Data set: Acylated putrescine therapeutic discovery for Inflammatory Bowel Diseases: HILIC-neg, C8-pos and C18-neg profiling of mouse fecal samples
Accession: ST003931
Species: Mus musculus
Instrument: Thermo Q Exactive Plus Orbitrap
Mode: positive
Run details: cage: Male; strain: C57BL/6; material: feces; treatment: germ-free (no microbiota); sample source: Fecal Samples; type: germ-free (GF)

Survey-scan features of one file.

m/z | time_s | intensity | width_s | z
850.546 | 510 | 1.8e5 | 3 | -
797.529 | 510 | 1.7e5 | 3 | -
399.264 | 510 | 2.2e5 | 3 | 2
666.640 | 511 | 2.3e5 | 4 | -
669.496 | 511 | 2.2e5 | 7 | 2
885.981 | 511 | 1.8e5 | 4 | -
848.539 | 511 | 1.0e6 | 4 | 1
807.932 | 511 | 4.0e5 | 7 | 3
599.953 | 511 | 3.7e5 | 9 | -
796.525 | 511 | 3.6e5 | 3 | -
842.522 | 511 | 2.4e5 | 4 | 1
910.510 | 511 | 1.6e5 | 3 | -
716.523 | 511 | 9.7e5 | 4 | 1
398.762 | 511 | 4.3e5 | 4 | -
577.519 | 511 | 2.9e5 | 5 | 1
658.240 | 512 | 3.9e5 | 7 | -
657.988 | 512 | 3.8e5 | 5 | -
669.245 | 512 | 3.3e5 | 6 | -
705.770 | 512 | 2.1e5 | 1 | 2
808.935 | 512 | 2.0e5 | 9 | -
871.641 | 512 | 2.0e5 | 6 | 3
610.709 | 512 | 4.8e5 | 7 | 2
610.458 | 512 | 4.2e5 | 8 | 2
872.540 | 512 | 3.4e5 | 3 | 1
889.529 | 512 | 2.0e5 | 3 | 1
692.558 | 512 | 1.7e5 | 3 | 1
740.522 | 512 | 5.3e5 | 3 | 1
599.702 | 513 | 4.7e5 | 8 | 2
586.518 | 513 | 2.7e5 | 5 | 1
764.558 | 513 | 2.1e5 | 5 | 1
733.577 | 513 | 1.7e5 | 4 | 1
647.232 | 513 | 3.8e5 | 9 | -
560.502 | 513 | 3.7e5 | 4 | 1
646.982 | 513 | 3.3e5 | 6 | -
599.450 | 513 | 2.7e5 | 5 | -
778.582 | 513 | 6.4e5 | 9 | -
564.537 | 513 | 2.0e5 | 3 | -
582.510 | 513 | 8.1e5 | 4 | 1
538.520 | 513 | 6.7e5 | 4 | 1
586.439 | 513 | 6.1e5 | 3 | 1
793.257 | 513 | 4.2e5 | 9 | 3
728.620 | 513 | 3.2e5 | 3 | 1
856.630 | 513 | 1.9e5 | 4 | -
722.511 | 513 | 1.8e5 | 3 | -
615.499 | 513 | 1.7e5 | 4 | -
646.541 | 514 | 6.0e5 | 4 | 1
654.458 | 514 | 3.5e5 | 4 | 1
636.477 | 514 | 3.4e5 | 8 | -
842.290 | 514 | 2.7e5 | 7 | 1
857.299 | 514 | 2.6e5 | 6 | -
695.013 | 514 | 1.9e5 | 4 | -
603.437 | 514 | 1.7e5 | 4 | 1
683.505 | 514 | 1.6e5 | 11 | -
647.483 | 514 | 3.8e5 | 6 | -
568.566 | 514 | 2.9e5 | 3 | 1
653.454 | 514 | 8.1e5 | 4 | -
588.445 | 514 | 5.6e5 | 9 | 2
856.965 | 514 | 2.1e5 | 8 | -
694.762 | 514 | 2.0e5 | 7 | 2
647.734 | 514 | 2.0e5 | 9 | -
779.251 | 515 | 5.9e5 | 8 | -
623.386 | 515 | 3.1e5 | 3 | 1
841.955 | 515 | 2.2e5 | 7 | -
588.696 | 515 | 6.1e5 | 9 | -
746.570 | 516 | 6.7e5 | 4 | 1
625.220 | 516 | 4.2e5 | 8 | -
635.975 | 516 | 3.3e5 | 6 | 1
778.916 | 516 | 7.9e5 | 9 | 1
537.536 | 516 | 5.8e5 | 4 | 1
636.226 | 516 | 4.2e5 | 7 | 2
827.614 | 516 | 3.5e5 | 7 | -
779.585 | 516 | 3.4e5 | 6 | -
684.007 | 516 | 2.8e5 | 4 | -
842.624 | 516 | 2.2e5 | 8 | -
832.585 | 516 | 2.0e5 | 5 | 1
941.618 | 516 | 1.9e5 | 4 | 1
625.470 | 517 | 2.7e5 | 8 | -
589.198 | 517 | 2.5e5 | 9 | -
683.756 | 517 | 2.3e5 | 6 | 2
827.948 | 517 | 2.2e5 | 10 | 3
827.280 | 517 | 2.2e5 | 8 | 1
672.499 | 518 | 2.2e5 | 4 | -
812.605 | 518 | 2.1e5 | 4 | -
279.232 | 518 | 2.2e5 | 12 | -
625.721 | 518 | 2.0e5 | 9 | -
624.969 | 518 | 2.6e5 | 9 | 1
672.750 | 518 | 2.6e5 | 6 | 2
578.515 | 519 | 1.9e5 | 3 | -
754.635 | 519 | 1.8e5 | 4 | 1
625.424 | 519 | 1.8e5 | 6 | 1
742.539 | 519 | 8.0e5 | 5 | 1
409.383 | 519 | 3.9e5 | 5 | 1
813.273 | 519 | 2.6e5 | 8 | -
673.000 | 519 | 2.5e5 | 8 | -
891.546 | 519 | 2.3e5 | 4 | -
614.715 | 519 | 2.2e5 | 4 | -
661.743 | 519 | 3.3e5 | 8 | 2
875.558 | 519 | 1.7e5 | 5 | -
614.463 | 520 | 3.1e5 | 7 | -
561.488 | 520 | 1.7e5 | 4 | -
